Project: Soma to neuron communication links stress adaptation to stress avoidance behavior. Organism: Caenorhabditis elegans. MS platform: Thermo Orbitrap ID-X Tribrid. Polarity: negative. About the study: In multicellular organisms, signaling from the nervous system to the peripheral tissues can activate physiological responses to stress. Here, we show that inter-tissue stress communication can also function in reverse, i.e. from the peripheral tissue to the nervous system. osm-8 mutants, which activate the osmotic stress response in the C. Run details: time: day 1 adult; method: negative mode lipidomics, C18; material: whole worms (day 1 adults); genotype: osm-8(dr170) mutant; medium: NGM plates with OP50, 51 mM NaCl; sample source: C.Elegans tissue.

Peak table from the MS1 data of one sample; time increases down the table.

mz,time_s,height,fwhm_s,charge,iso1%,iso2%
870.6214,870,1.7e5,15,1,55,-
754.5382,870,1.1e5,9,1,54,-
738.5435,870,9.0e4,9,1,48,-
309.2797,870,4.5e4,62,-,-,-
906.5444,871,6.4e4,8,-,-,-
297.0976,871,5.0e4,26,-,-,-
453.2338,871,4.4e4,90,-,-,-
513.2702,871,3.6e4,9,-,-,-
726.5435,873,1.9e5,11,1,65,-
812.5799,873,7.2e4,6,-,-,-
840.5719,873,5.2e4,8,-,-,-
479.2493,873,5.0e4,21,-,-,-
437.2025,873,4.8e4,96,-,-,-
357.2643,873,4.7e4,82,-,-,-
474.2860,873,4.6e4,87,-,-,-
257.2121,873,4.3e4,9,-,-,-
535.2393,873,3.5e4,12,-,-,-
435.1868,874,4.4e4,164,-,-,-
353.3058,874,4.4e4,29,-,-,-
260.1583,874,3.8e4,18,-,-,-
557.4784,876,2.3e5,6,1,38,-
848.6454,876,1.4e5,9,-,-,-
947.6669,876,1.1e5,9,1,47,-
842.6271,876,6.0e4,8,-,-,-
376.2054,876,4.4e4,75,-,-,-
436.2266,876,4.1e4,47,-,-,-
406.1796,876,3.6e4,40,-,-,-
494.2237,876,3.5e4,15,-,-,-
460.2630,876,3.5e4,24,-,-,-
429.3216,876,3.4e4,14,-,-,-
490.2736,876,3.4e4,12,-,-,-
868.5671,877,1.4e5,9,-,-,-
921.6535,877,1.3e5,8,1,57,-
820.6064,877,1.2e5,8,-,-,-
894.5437,877,7.2e4,6,-,-,-
884.6365,877,6.0e4,6,-,-,-
772.5852,877,5.7e4,8,-,-,-
345.1187,877,4.4e4,27,-,-,-
432.9531,877,4.0e4,23,-,-,-
547.2391,877,3.8e4,18,-,-,-
